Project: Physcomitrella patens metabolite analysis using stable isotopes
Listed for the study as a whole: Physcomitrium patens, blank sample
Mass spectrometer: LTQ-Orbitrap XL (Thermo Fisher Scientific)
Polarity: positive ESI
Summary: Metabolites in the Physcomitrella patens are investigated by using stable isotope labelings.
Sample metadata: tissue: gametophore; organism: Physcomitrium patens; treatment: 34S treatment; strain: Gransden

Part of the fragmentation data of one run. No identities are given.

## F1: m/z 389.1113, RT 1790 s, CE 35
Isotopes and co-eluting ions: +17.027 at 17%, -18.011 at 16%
149.1572:11 167.0172:10 223.2271:6 281.1675:3 296.9797:100 325.2002:8 326.1897:2 330.2464:4 343.2782:9 344.3683:6 348.0152:4 353.1319:4 361.2156:2 370.8342:23

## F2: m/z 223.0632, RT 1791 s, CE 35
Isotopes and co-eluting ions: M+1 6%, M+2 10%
207.0467:100 208.1296:20 209.0626:9

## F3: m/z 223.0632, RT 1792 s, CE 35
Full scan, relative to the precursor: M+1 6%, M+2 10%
182.9743:8 207.9911:100 210.0482:9

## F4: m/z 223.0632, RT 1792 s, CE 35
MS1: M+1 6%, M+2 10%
183.9590:2 207.1193:2 209.0552:100 210.9371:10

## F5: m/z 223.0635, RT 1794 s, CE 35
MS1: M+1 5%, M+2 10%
207.0471:100 208.0904:20 209.0854:10

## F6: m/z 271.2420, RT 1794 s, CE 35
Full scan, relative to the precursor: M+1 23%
81.0543:5 95.1215:13 105.0493:8 107.1263:6 109.1154:24 119.0931:15 123.1617:7 133.1686:11 145.1485:5 147.1233:14 149.1407:16 161.1549:36 175.2182:42 191.2358:4 201.2038:29 215.2041:100 227.2236:3 229.1956:97 243.2085:11 253.1250:6 255.0211:2

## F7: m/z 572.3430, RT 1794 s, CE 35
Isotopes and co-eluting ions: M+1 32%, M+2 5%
249.0834:8 271.2262:38 419.2207:3 420.1496:5 421.1278:3 437.1351:3 445.3121:3 446.1878:5 447.2283:4 512.1198:3 554.0080:100

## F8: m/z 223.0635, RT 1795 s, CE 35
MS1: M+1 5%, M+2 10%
182.9218:7 207.0693:6 208.0522:100 210.0363:8

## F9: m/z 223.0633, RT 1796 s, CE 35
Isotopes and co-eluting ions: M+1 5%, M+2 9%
207.0671:100 208.0996:21 209.0970:9

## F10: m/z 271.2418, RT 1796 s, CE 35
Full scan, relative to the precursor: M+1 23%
95.0817:14 107.1304:8 109.0830:23 119.1135:16 121.1145:22 125.1372:3 131.1155:2 135.1759:22 137.1724:3 145.0492:6 159.1553:4 163.1941:16 175.2216:42 189.2119:12 191.2304:3 197.2489:2 201.2414:28 227.1001:3 229.2269:100 230.0621:2 243.2704:14 253.2195:14 255.1330:3

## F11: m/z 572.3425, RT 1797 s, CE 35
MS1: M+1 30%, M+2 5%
248.7865:4 271.2333:46 394.0931:3 419.1221:6 420.2411:11 421.1354:5 436.2345:2 437.1558:2 446.1042:5 512.1173:3 530.3503:3 554.0300:100 555.2261:3

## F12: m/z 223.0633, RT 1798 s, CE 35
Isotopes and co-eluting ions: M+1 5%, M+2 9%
183.0744:9 208.1241:100 210.1186:10

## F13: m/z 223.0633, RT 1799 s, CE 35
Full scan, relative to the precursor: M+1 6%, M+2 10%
207.1204:100 208.1437:17 209.0558:7

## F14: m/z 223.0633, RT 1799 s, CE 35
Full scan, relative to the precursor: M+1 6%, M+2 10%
182.9818:8 207.1763:7 208.1107:100 210.0224:8

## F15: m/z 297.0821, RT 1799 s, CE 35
279.3176:3 281.0946:100

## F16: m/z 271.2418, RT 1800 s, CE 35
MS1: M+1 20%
95.0995:10 107.1130:10 109.1136:22 119.1406:16 121.0542:15 133.1663:17 135.1221:11 147.1032:7 149.1812:17 163.2089:12 187.1839:15 189.2159:10 215.2213:100 227.1774:7 229.2366:88 235.2215:3 243.0481:14 253.1454:25 255.0602:5

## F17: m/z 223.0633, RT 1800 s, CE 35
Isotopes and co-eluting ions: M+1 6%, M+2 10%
184.0933:2 208.2498:4 209.1171:100 210.9696:10

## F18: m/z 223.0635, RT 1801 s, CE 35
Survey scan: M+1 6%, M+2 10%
207.0745:100 208.0746:21 209.0786:9

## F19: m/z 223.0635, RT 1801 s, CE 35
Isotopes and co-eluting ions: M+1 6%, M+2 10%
183.1154:6 208.0585:100 210.0683:8

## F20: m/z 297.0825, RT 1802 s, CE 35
279.2804:3 281.1145:100

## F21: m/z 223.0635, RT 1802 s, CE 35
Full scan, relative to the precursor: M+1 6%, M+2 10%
184.0618:2 209.0470:100 211.0766:9

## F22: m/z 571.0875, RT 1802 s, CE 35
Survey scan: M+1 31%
287.2121:3 393.1174:26 394.2214:6 419.0367:100 420.1085:22 435.1158:6 437.2065:2 445.0673:2 529.2022:4 543.0867:3

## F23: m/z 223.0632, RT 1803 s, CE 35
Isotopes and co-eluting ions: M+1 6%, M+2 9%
207.0720:100 208.1396:21 209.0681:9

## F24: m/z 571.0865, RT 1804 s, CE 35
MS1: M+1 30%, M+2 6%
287.1654:3 393.0968:26 394.1533:5 419.1397:100 420.0729:22 435.1135:5 529.2267:4

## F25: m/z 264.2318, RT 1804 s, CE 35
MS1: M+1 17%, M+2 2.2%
219.1994:100

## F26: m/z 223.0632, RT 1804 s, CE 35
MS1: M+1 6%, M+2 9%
183.0406:9 207.2323:8 208.0879:100 210.0837:9

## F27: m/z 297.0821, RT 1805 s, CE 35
279.1349:5 281.1010:100

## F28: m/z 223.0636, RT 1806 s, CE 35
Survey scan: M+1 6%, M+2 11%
207.0760:100 208.1325:20 209.0816:9 210.1089:2

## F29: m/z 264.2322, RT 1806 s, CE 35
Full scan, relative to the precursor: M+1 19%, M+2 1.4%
219.2286:100

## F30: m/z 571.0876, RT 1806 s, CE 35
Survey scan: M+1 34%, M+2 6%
287.1557:3 393.1725:26 394.1710:5 419.0751:100 420.1496:21 435.1931:5 529.0829:4 543.1768:2
